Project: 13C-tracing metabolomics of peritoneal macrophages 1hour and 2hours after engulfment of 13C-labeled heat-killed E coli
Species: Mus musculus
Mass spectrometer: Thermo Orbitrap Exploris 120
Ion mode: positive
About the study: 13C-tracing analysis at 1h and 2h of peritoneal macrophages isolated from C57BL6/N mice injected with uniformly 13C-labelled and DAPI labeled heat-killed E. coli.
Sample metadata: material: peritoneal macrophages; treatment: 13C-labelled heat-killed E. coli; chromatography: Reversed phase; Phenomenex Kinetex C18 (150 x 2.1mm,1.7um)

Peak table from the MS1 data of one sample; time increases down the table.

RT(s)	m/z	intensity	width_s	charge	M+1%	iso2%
86	186.956	5.2e5	5	-	-	-
86	158.003	3.0e5	6	-	-	-
86	151.035	9.2e4	59	-	-	-
86	159.969	7.8e5	3	-	-	-
86	70.013	2.6e5	13	-	-	-
86	195.993	2.4e5	15	1	6	5
86	98.510	8.2e4	3	-	-	-
87	202.078	8.1e5	4	-	-	-
87	181.996	8.0e4	10	-	-	-
87	112.520	4.7e4	1	-	-	-
87	110.542	8.4e4	52	-	-	-
87	143.959	5.1e4	21	-	-	-
87	101.012	4.8e4	3	-	-	-
88	202.078	8.1e5	1	-	-	-
88	176.972	3.5e5	3	-	-	-
89	186.956	4.9e5	2	-	-	-
89	90.507	3.7e5	4	-	-	-
89	98.016	4.5e4	2	-	-	-
89	171.993	2.6e5	47	-	-	-
89	159.969	7.2e5	1	-	-	-
89	181.996	7.7e4	2	-	-	-
89	184.986	3.4e5	16	-	-	-
90	111.021	1.1e6	2	-	-	-
91	159.969	7.3e5	8	-	-	-
91	182.029	4.9e4	33	-	-	-
91	202.078	8.0e5	3	-	-	-
91	68.994	2.2e5	7	-	-	-
91	181.996	9.1e4	2	-	-	-
92	112.520	5.5e4	3	-	-	-
93	202.078	7.7e5	2	-	-	-
93	141.114	3.3e5	39	1	7	-
93	181.996	8.0e4	1	-	-	-
93	115.964	1.2e5	2	-	-	-
93	68.993	2.2e5	5	-	-	-
93	179.493	5.9e4	18	-	-	-
94	101.012	4.9e4	3	-	-	-
94	200.972	4.1e5	58	-	-	-
94	158.003	2.6e5	5	-	-	-
94	224.989	4.9e4	61	-	-	-
94	176.972	3.7e5	3	1	4	-
